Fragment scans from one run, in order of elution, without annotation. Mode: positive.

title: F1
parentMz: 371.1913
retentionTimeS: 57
mz_array: [371.191, 183.099, 353.182, 209.084, 199.063, 110.074, 268.128, 123.081, 146.093, 252.126, 237.111, 139.080, 335.166, 130.052, 166.097, 271.138, 251.123, 188.070, 150.018, 109.065, 211.097, 195.093]
intensity_array: [100, 39, 12, 9, 9, 7, 6, 5, 5, 5, 4, 4, 4, 4, 4, 4, 4, 4, 4, 4, 4, 4]

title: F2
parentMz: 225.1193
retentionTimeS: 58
mz_array: [161.108, 207.113, 162.112, 120.080, 123.080, 147.091, 91.055, 105.071, 137.096, 117.042, 159.085]
intensity_array: [100, 27, 14, 11, 7, 7, 6, 5, 4, 4, 4]

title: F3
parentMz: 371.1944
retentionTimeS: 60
mz_array: [371.192, 183.100, 211.093, 209.075, 164.081, 353.185, 195.105, 271.135, 217.071, 159.084, 153.052, 311.152, 181.056, 138.055, 201.109, 209.116, 210.082, 95.082]
intensity_array: [100, 26, 9, 7, 6, 6, 5, 4, 4, 4, 3, 3, 3, 3, 3, 3, 3, 3]

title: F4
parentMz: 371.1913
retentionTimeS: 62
mz_array: [371.192, 183.099, 353.174, 209.090, 268.131, 166.095, 271.143, 139.041, 129.100, 208.101, 265.074, 142.085, 218.120, 227.091, 261.097, 271.070]
intensity_array: [100, 14, 6, 6, 5, 5, 5, 4, 4, 4, 4, 4, 4, 4, 4, 4]

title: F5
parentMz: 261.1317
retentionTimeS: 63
mz_array: [261.130, 259.115, 123.081, 109.064, 84.044, 131.004, 169.085, 121.066, 163.104, 148.037]
intensity_array: [100, 24, 11, 9, 7, 5, 5, 4, 4, 4]

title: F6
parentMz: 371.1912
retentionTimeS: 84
mz_array: [371.193, 123.081, 96.045, 199.091, 235.095, 243.137, 260.093, 111.080, 197.078, 199.118, 369.178, 190.098]
intensity_array: [100, 6, 5, 4, 4, 4, 4, 4, 4, 3, 3, 3]

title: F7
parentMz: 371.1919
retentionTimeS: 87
mz_array: [371.192, 271.139, 369.216, 353.180, 184.092, 100.075, 216.104, 220.107, 311.158, 219.071, 239.097, 253.076]
intensity_array: [100, 6, 5, 4, 4, 4, 4, 3, 3, 3, 3, 3]

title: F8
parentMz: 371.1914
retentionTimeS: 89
mz_array: [371.193, 353.182, 271.142, 369.191, 189.056, 216.105, 123.081, 210.089, 95.088, 114.090, 223.109]
intensity_array: [100, 7, 7, 6, 6, 6, 5, 5, 5, 4, 4]

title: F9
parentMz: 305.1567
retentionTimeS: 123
mz_array: [305.156, 137.063, 130.999, 109.065, 115.073, 303.099, 139.077, 95.086, 84.083]
intensity_array: [100, 13, 10, 8, 7, 6, 6, 6, 5]

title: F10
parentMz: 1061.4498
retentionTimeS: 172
mz_array: [143.070, 203.090, 221.103, 185.080, 279.144, 97.028, 161.082, 243.124, 183.085, 85.026, 173.081, 280.149, 144.073, 441.198, 127.041, 244.132, 145.050, 222.104]
intensity_array: [100, 50, 43, 38, 30, 16, 15, 10, 9, 7, 6, 6, 6, 5, 5, 5, 5, 5]

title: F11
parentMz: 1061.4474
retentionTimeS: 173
mz_array: [143.070, 203.091, 221.101, 185.081, 279.146, 161.080, 127.039, 144.074, 179.091, 383.153, 101.060, 183.087, 243.121, 289.137, 222.105, 204.088, 261.134, 167.067]
intensity_array: [100, 35, 30, 30, 15, 13, 9, 8, 8, 8, 7, 7, 6, 5, 5, 5, 5, 4]

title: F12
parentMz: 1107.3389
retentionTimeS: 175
mz_array: [204.050, 362.072, 547.141, 138.054, 168.065, 214.072, 344.095, 186.077, 548.141, 186.040, 326.088, 363.078, 529.137, 345.102, 289.141, 228.051, 126.056, 386.106, 158.045, 139.059, 169.071, 271.131]
intensity_array: [100, 99, 97, 86, 79, 67, 41, 39, 27, 23, 13, 13, 13, 12, 12, 9, 9, 8, 8, 7, 5, 5]

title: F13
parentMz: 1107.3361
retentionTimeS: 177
mz_array: [138.055, 547.141, 362.072, 168.065, 204.050, 214.072, 344.097, 186.076, 548.143, 186.040, 363.075, 529.126, 228.050, 345.103, 215.074, 169.066, 326.086, 549.144, 205.054, 289.135, 126.055, 657.177]
intensity_array: [100, 95, 88, 88, 83, 66, 55, 44, 26, 22, 16, 13, 12, 11, 11, 9, 8, 8, 7, 7, 7, 6]

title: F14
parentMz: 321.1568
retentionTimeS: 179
mz_array: [203.093, 321.156, 221.105, 319.167, 219.115, 303.149, 204.097, 265.106, 127.038, 185.083, 84.080, 161.092, 198.114, 263.125, 110.071, 200.107, 235.123, 119.060, 304.146, 184.068, 139.006, 243.102]
intensity_array: [100, 89, 45, 36, 25, 15, 15, 9, 7, 7, 6, 5, 5, 5, 5, 5, 5, 5, 5, 5, 4, 4]

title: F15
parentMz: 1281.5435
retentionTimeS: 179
mz_array: [143.070, 221.103, 203.091, 279.144, 383.154, 185.080, 289.142, 113.060, 441.196, 234.097, 155.072, 312.156, 204.091, 97.029, 222.110, 186.083, 144.073, 152.070, 271.124, 127.039, 253.119, 280.147]
intensity_array: [100, 93, 86, 59, 29, 28, 24, 21, 20, 15, 15, 14, 12, 11, 11, 9, 9, 8, 8, 8, 8, 7]

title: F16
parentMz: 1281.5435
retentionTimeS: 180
mz_array: [221.103, 143.069, 203.092, 185.081, 279.144, 289.140, 234.097, 441.195, 383.154, 97.029, 253.118, 271.130, 155.071, 152.070, 330.168, 312.157, 222.106, 144.071, 113.060, 442.191, 117.055, 146.081]
intensity_array: [100, 99, 90, 49, 48, 20, 18, 17, 13, 12, 12, 11, 11, 11, 10, 10, 9, 8, 7, 5, 5, 5]

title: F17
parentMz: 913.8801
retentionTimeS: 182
mz_array: [143.070, 203.091, 221.102, 289.140, 185.081, 271.128, 97.028, 279.141, 383.154, 156.066, 113.058, 116.070, 145.049, 144.074, 146.084, 161.082, 155.071, 127.040, 290.143, 173.081, 174.074, 272.133]
intensity_array: [100, 74, 67, 55, 39, 25, 23, 21, 19, 17, 15, 13, 12, 9, 9, 8, 8, 7, 7, 6, 6, 6]

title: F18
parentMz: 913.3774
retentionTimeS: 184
mz_array: [143.070, 203.092, 221.101, 289.141, 185.081, 383.156, 279.144, 97.028, 271.129, 116.071, 145.047, 127.039, 163.060, 85.028, 113.059, 144.072, 243.125, 204.095, 222.107, 272.133, 441.198, 167.071]
intensity_array: [100, 79, 57, 41, 36, 27, 23, 21, 21, 14, 13, 10, 10, 9, 9, 9, 9, 9, 7, 7, 7, 7]

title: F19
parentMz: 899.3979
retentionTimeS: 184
mz_array: [289.140, 143.070, 185.081, 271.128, 203.092, 116.071, 171.066, 156.066, 243.125, 279.141, 221.103, 261.134, 167.071, 111.043, 290.144, 155.070, 85.028, 129.056, 113.059, 144.074, 161.084, 162.085]
intensity_array: [100, 79, 47, 42, 29, 28, 23, 19, 17, 16, 15, 14, 13, 12, 11, 11, 10, 10, 10, 10, 7, 7]

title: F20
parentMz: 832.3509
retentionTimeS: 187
mz_array: [143.071, 203.092, 221.102, 185.081, 97.028, 279.144, 113.059, 144.073, 289.140, 204.095, 155.071, 85.029, 243.124, 145.050, 173.083, 383.157, 127.037, 183.089, 222.109, 156.068, 209.077]
intensity_array: [100, 59, 38, 36, 20, 16, 13, 13, 12, 10, 9, 9, 8, 8, 7, 6, 6, 6, 6, 4, 4]

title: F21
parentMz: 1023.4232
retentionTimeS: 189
mz_array: [203.091, 143.070, 221.103, 289.140, 185.082, 383.158, 279.144, 271.130, 116.070, 325.116, 113.060, 441.198, 145.050, 97.029, 156.069, 222.104, 127.041, 290.143, 243.131, 144.072, 173.082, 155.070]
intensity_array: [100, 95, 88, 47, 35, 28, 27, 24, 17, 17, 14, 14, 13, 12, 10, 9, 9, 9, 8, 8, 6, 6]

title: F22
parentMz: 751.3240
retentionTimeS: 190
mz_array: [143.070, 203.092, 185.082, 97.029, 221.102, 113.061, 85.030, 145.049, 155.072, 186.085, 117.055, 173.082, 144.072, 204.097, 161.079, 279.143, 167.071, 127.038]
intensity_array: [100, 58, 34, 25, 15, 13, 9, 7, 7, 7, 7, 6, 6, 6, 6, 5, 5, 4]

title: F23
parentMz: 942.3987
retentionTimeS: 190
mz_array: [143.071, 203.092, 221.102, 185.081, 279.145, 113.060, 383.156, 155.071, 97.029, 145.050, 85.028, 144.073, 441.198, 173.083, 222.103, 186.086, 204.096, 163.062, 117.054, 289.139]
intensity_array: [100, 70, 49, 33, 15, 15, 13, 12, 11, 11, 9, 8, 5, 5, 5, 5, 5, 4, 4, 4]

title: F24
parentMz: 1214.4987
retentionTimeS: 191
mz_array: [221.102, 143.071, 203.092, 383.155, 289.137, 185.082, 279.145, 441.200, 325.114, 222.108, 155.070, 97.028, 173.081, 113.060, 384.159, 603.250, 144.072, 163.060, 545.210, 167.071, 145.051, 127.042]
intensity_array: [100, 87, 76, 52, 28, 27, 23, 20, 17, 15, 14, 12, 11, 9, 9, 9, 8, 7, 6, 6, 6, 6]

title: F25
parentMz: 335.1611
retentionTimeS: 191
mz_array: [335.162, 235.109, 135.056, 333.155, 236.109, 101.060, 277.141, 164.070, 124.045, 70.065]
intensity_array: [100, 73, 10, 8, 7, 4, 3, 3, 3, 3]

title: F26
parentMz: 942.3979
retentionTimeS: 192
mz_array: [143.070, 203.091, 221.102, 185.081, 279.145, 97.029, 204.094, 383.159, 113.060, 145.049, 222.106, 161.082, 155.069, 441.197, 173.081, 85.028, 127.039, 243.122, 144.073, 163.062, 271.125, 186.086]
intensity_array: [100, 92, 51, 43, 21, 21, 17, 16, 13, 10, 10, 10, 8, 8, 7, 7, 6, 6, 5, 5, 5, 5]

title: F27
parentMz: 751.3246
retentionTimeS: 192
mz_array: [143.071, 203.092, 185.081, 221.104, 97.029, 113.059, 85.029, 155.072, 279.148, 261.135, 144.073, 243.127, 117.055, 103.039, 145.050, 127.040, 161.082, 167.072, 173.085, 186.086, 119.072, 101.059]
intensity_array: [100, 45, 24, 22, 19, 10, 10, 9, 8, 7, 7, 7, 7, 7, 6, 6, 5, 5, 5, 5, 4, 4]

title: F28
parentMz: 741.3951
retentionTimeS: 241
mz_array: [741.395]
intensity_array: [100]

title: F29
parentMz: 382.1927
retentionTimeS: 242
mz_array: [382.195, 180.103, 183.151, 237.113, 238.110, 136.077, 156.138, 379.684, 380.251, 182.121, 259.123, 380.173, 363.185, 161.063, 141.102, 261.135, 99.046, 305.162, 129.070, 178.089, 72.081, 120.045]
intensity_array: [100, 30, 26, 26, 23, 19, 19, 19, 18, 17, 17, 16, 15, 15, 15, 14, 13, 13, 13, 13, 12, 12]

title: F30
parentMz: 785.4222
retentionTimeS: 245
mz_array: [785.422]
intensity_array: [100]

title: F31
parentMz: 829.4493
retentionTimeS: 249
mz_array: [829.449, 180.106, 134.090, 133.087]
intensity_array: [100, 1, 1, 1]

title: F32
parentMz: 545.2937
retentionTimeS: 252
mz_array: [545.292, 542.282, 542.786, 543.286, 89.060, 437.239, 393.218, 349.189, 217.107, 133.089, 520.269, 305.159, 180.106, 261.135, 543.785, 233.077, 113.061, 251.082, 155.069, 337.120, 137.059, 333.167]
intensity_array: [100, 19, 13, 6, 5, 4, 3, 3, 3, 2, 2, 2, 2, 2, 2, 1, 1, 1, 1, 1, 1, 1]

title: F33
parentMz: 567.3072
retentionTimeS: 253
mz_array: [567.306, 564.297, 564.799, 565.297, 133.087, 89.061, 180.105, 261.133, 393.215, 565.801, 217.107, 349.186, 305.161, 137.061, 199.099, 542.787, 243.125, 173.081, 437.242, 481.267, 542.283, 177.114]
intensity_array: [100, 17, 13, 7, 5, 5, 3, 2, 2, 2, 2, 2, 2, 2, 2, 1, 1, 1, 1, 1, 1, 1]

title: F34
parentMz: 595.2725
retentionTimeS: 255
mz_array: [470.187, 471.190, 452.178, 595.272, 292.100, 472.193, 453.177, 246.080, 180.104]
intensity_array: [100, 30, 17, 10, 10, 6, 5, 4, 4]

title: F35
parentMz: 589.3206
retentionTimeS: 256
mz_array: [589.319, 586.310, 586.811, 133.088, 587.315, 89.061, 261.133, 437.241, 393.214, 349.185, 305.160, 564.293, 587.813, 177.116, 180.103, 87.045, 565.300, 481.269, 155.071, 277.099, 287.152, 173.078]
intensity_array: [100, 16, 10, 5, 5, 4, 2, 2, 2, 2, 2, 2, 2, 1, 1, 1, 1, 1, 1, 1, 1, 1]

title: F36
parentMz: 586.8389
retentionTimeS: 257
mz_array: [133.088, 89.061, 393.216, 437.239, 305.162, 349.188, 481.270, 261.134, 564.294, 180.105, 217.107, 341.155, 177.114, 267.123, 564.801, 255.123, 565.291, 95.050, 123.042, 209.080, 566.301, 87.046]
intensity_array: [100, 82, 73, 71, 63, 62, 38, 37, 37, 34, 28, 25, 24, 22, 22, 20, 20, 20, 20, 20, 20, 19]

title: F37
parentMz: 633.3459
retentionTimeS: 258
mz_array: [633.346, 343.170, 344.174, 630.838, 630.336, 89.060, 631.337, 133.087, 467.245, 333.070, 437.242, 510.230, 180.103, 323.153, 511.237]
intensity_array: [100, 72, 12, 10, 9, 5, 4, 4, 4, 4, 4, 4, 4, 3, 3]

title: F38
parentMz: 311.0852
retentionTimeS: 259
mz_array: [156.079, 108.046, 156.013, 92.051, 311.085, 245.107, 154.064, 173.061, 218.026, 155.071, 157.081, 230.083, 141.055]
intensity_array: [100, 37, 36, 17, 16, 12, 10, 10, 9, 7, 6, 5, 5]

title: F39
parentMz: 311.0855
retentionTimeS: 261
mz_array: [156.079, 108.046, 156.013, 92.051, 311.085, 173.061, 245.107, 154.063, 218.026, 157.082, 155.071, 141.055, 127.052, 230.083]
intensity_array: [100, 43, 35, 21, 13, 11, 10, 9, 8, 6, 5, 4, 4, 4]

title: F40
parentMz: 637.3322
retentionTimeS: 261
mz_array: [344.178, 637.332, 343.170, 345.181, 469.264, 633.850, 512.246, 634.350, 470.267, 513.248]
intensity_array: [100, 38, 35, 22, 18, 12, 12, 10, 5, 4]

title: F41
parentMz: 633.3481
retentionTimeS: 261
mz_array: [633.347, 344.178, 343.171, 469.264, 630.340, 512.246, 345.183, 630.841, 631.342, 470.269]
intensity_array: [100, 83, 34, 17, 15, 11, 9, 8, 4, 4]

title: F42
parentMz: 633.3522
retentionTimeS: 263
mz_array: [633.346, 344.178, 343.171, 133.087, 630.335, 469.266, 630.840, 512.244, 89.061, 345.183, 631.347, 437.246, 137.062, 177.115, 111.046, 329.159, 349.190, 87.045, 180.107]
intensity_array: [100, 58, 21, 16, 13, 10, 8, 7, 7, 7, 5, 4, 4, 4, 3, 3, 3, 3, 3]

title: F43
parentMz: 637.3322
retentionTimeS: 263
mz_array: [344.178, 343.170, 637.330, 633.849, 634.348, 345.183, 469.263, 512.246, 133.088, 634.856, 89.061, 470.268]
intensity_array: [100, 42, 40, 33, 29, 21, 17, 14, 9, 7, 7, 7]

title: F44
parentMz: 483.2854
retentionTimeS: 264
mz_array: [361.193, 466.298, 362.195, 438.300, 345.151, 110.072, 182.089, 349.143, 180.104, 138.094, 343.184, 156.079, 420.295, 123.044, 89.062, 168.070]
intensity_array: [100, 12, 12, 12, 11, 10, 8, 7, 7, 6, 6, 6, 5, 4, 4, 4]

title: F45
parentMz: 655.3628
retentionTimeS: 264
mz_array: [655.360, 652.353, 652.853, 133.088, 653.354, 89.061, 393.217, 177.114, 481.271, 305.162, 437.243, 349.191, 87.046, 525.296, 295.170, 180.103, 653.851, 261.137, 341.161, 630.335, 197.083, 209.080]
intensity_array: [100, 12, 7, 7, 5, 4, 4, 3, 3, 2, 2, 2, 2, 2, 2, 2, 1, 1, 1, 1, 1, 1]

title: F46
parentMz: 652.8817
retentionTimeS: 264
mz_array: [133.087, 89.062, 177.115, 111.045, 481.272, 349.190, 305.163, 437.245, 393.214, 180.107, 331.178, 137.063, 239.151, 155.072, 197.083, 166.088, 323.156, 261.135, 632.351, 99.045, 569.327, 113.061]
intensity_array: [100, 64, 52, 37, 33, 32, 30, 29, 25, 23, 22, 18, 18, 17, 15, 14, 14, 14, 14, 13, 13, 12]

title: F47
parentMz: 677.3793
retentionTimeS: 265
mz_array: [677.373, 674.366, 674.867, 133.088, 675.366, 89.061, 437.240, 349.188, 481.270, 180.104, 305.161, 393.220, 177.116, 243.125, 323.154, 217.108, 123.046, 371.173, 261.133, 675.869, 438.255, 463.254]
intensity_array: [100, 15, 9, 5, 5, 3, 2, 2, 2, 2, 2, 1, 1, 1, 1, 1, 1, 1, 1, 1, 1, 1]

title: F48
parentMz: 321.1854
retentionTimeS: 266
mz_array: [150.093, 108.082, 136.077, 168.104, 178.089, 126.093, 196.100, 83.087, 151.096, 233.168, 109.086, 261.162, 169.109, 137.081, 134.099, 275.179, 122.098]
intensity_array: [100, 71, 68, 61, 34, 26, 19, 16, 8, 7, 6, 5, 5, 5, 5, 5, 4]

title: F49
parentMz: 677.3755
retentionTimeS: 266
mz_array: [677.373, 674.366, 674.867, 133.088, 675.367, 89.062, 437.246, 377.144, 481.270, 261.137, 525.290, 305.160, 393.217, 177.115, 569.322, 349.187, 321.187, 180.106, 126.093, 403.197, 482.270, 111.045]
intensity_array: [100, 11, 7, 4, 3, 3, 2, 2, 2, 2, 2, 2, 2, 1, 1, 1, 1, 1, 1, 1, 1, 1]

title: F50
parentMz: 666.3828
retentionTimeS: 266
mz_array: [343.168, 344.170, 133.089, 437.244, 481.266, 393.215, 89.061, 177.113, 349.192, 305.160, 321.189, 180.103, 168.104, 569.316, 663.345, 137.060, 377.145, 155.074, 217.108, 243.124, 303.170, 345.154]
intensity_array: [100, 19, 17, 15, 11, 10, 9, 7, 7, 6, 6, 6, 6, 6, 6, 5, 5, 5, 5, 5, 5, 5]

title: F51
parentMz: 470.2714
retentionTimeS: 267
mz_array: [345.186, 470.271, 346.189, 166.089, 344.179, 468.314, 180.105, 126.093, 156.078, 347.190]
intensity_array: [100, 63, 22, 11, 8, 6, 5, 5, 4, 4]

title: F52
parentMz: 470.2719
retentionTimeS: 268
mz_array: [345.186, 470.272, 346.190, 166.089, 156.079, 468.313, 344.178, 180.105, 126.093, 285.163]
intensity_array: [100, 48, 22, 10, 8, 7, 6, 5, 5, 5]

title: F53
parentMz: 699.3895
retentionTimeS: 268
mz_array: [699.388, 696.379, 696.882, 133.088, 697.382, 89.062, 481.270, 305.163, 697.877, 437.242, 180.104, 525.299, 349.192, 177.113, 137.063, 393.210, 166.090, 134.091, 155.070, 569.327, 199.098, 303.174]
intensity_array: [100, 17, 10, 5, 5, 4, 2, 2, 2, 2, 2, 2, 2, 2, 2, 2, 1, 1, 1, 1, 1, 1]

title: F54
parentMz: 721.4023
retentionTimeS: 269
mz_array: [721.401, 473.223, 718.393, 472.218, 718.894, 597.303, 719.396, 133.088, 89.062, 598.310, 177.115, 719.901, 525.294, 393.216, 474.224, 305.162, 349.186, 599.313, 481.269, 223.095, 261.136, 180.105]
intensity_array: [100, 14, 11, 11, 7, 6, 5, 4, 4, 4, 3, 3, 3, 3, 3, 2, 2, 2, 2, 1, 1, 1]

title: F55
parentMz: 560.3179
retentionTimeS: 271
mz_array: [560.317, 197.081, 181.087, 209.081, 341.164, 137.059, 180.106, 123.043, 133.088, 255.120, 163.076, 282.146, 195.102, 123.084, 557.310, 281.142, 313.166, 295.154, 109.065, 89.063, 293.139, 165.090]
intensity_array: [100, 11, 11, 11, 9, 9, 8, 7, 7, 7, 7, 6, 6, 6, 6, 6, 6, 5, 5, 5, 5, 5]

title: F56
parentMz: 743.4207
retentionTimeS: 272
mz_array: [743.414, 740.405, 740.907, 741.409, 133.089, 89.061, 741.907, 177.115, 481.277, 180.105, 437.242, 255.126, 181.086, 525.297, 305.163, 168.105, 137.061, 393.215, 325.169, 341.160, 741.338, 569.327]
intensity_array: [100, 12, 7, 6, 5, 4, 3, 3, 3, 3, 2, 2, 2, 2, 2, 2, 2, 2, 1, 1, 1, 1]

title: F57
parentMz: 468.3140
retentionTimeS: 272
mz_array: [468.315, 180.105, 156.079, 110.073, 422.308, 423.310, 347.167, 303.175, 345.189, 424.321, 168.067, 109.104, 277.220, 157.081, 95.062, 124.077, 125.098, 111.076, 181.108]
intensity_array: [100, 63, 42, 37, 27, 10, 9, 8, 5, 5, 5, 4, 4, 3, 3, 3, 3, 3, 3]

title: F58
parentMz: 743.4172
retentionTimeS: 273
mz_array: [743.415, 133.087, 740.914, 177.113, 89.062, 740.409, 741.404, 180.105, 437.246, 243.131, 137.058, 195.127, 525.294, 126.093, 255.126, 369.188, 353.161, 155.071, 375.203, 381.193, 723.363, 131.072]
intensity_array: [100, 10, 10, 9, 8, 8, 4, 3, 3, 3, 3, 3, 3, 3, 3, 3, 2, 2, 2, 2, 2, 2]

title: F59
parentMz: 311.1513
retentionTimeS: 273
mz_array: [263.085, 206.088, 123.082, 309.171, 156.013, 181.088, 156.079, 137.098, 108.048, 253.143, 136.924, 237.115, 163.114, 145.103, 105.071, 154.934, 264.086, 157.018, 125.062, 281.097, 147.084, 221.119]
intensity_array: [100, 22, 19, 19, 15, 15, 14, 14, 14, 13, 13, 12, 12, 11, 11, 11, 11, 10, 10, 9, 9, 9]

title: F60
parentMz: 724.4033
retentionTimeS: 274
mz_array: [724.404, 599.318, 474.233, 600.318, 722.389, 721.406, 473.222, 721.904, 180.104, 475.232, 472.220, 601.312, 89.060, 307.132, 137.062, 411.194, 133.089, 211.097, 722.304, 303.174, 409.236, 597.298]
intensity_array: [100, 70, 40, 27, 17, 16, 14, 10, 9, 8, 6, 5, 5, 5, 5, 5, 4, 4, 4, 4, 4, 4]

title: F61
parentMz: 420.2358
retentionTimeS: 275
mz_array: [295.149, 417.363, 296.152, 418.367, 126.093, 235.127]
intensity_array: [100, 73, 22, 11, 6, 5]

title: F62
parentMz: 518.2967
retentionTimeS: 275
mz_array: [518.298, 398.348, 399.353, 181.088, 180.105, 271.148, 123.045, 237.116, 345.148, 500.279, 123.081, 206.086, 516.317, 400.351, 301.157, 109.065, 179.107, 267.125, 197.081, 207.101, 481.271, 183.067]
intensity_array: [100, 89, 17, 14, 14, 13, 10, 8, 8, 8, 7, 7, 6, 6, 6, 6, 6, 6, 5, 5, 5, 5]

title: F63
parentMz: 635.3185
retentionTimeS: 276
mz_array: [510.232, 635.317, 511.234, 343.135, 512.241, 344.140, 180.104, 197.081]
intensity_array: [100, 43, 35, 25, 9, 6, 5, 5]

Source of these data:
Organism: Homo sapiens
Acquired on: maXis
Study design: Untargeted LC-MS/MS of human fecal swab extracts to test swab collection and wash extraction for a feeding study. Samples are fecal swabs, run with extraction blanks and standard mixes.
Extract: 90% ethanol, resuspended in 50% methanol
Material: feces (swab extract)
Method: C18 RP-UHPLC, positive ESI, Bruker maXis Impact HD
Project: feeding study
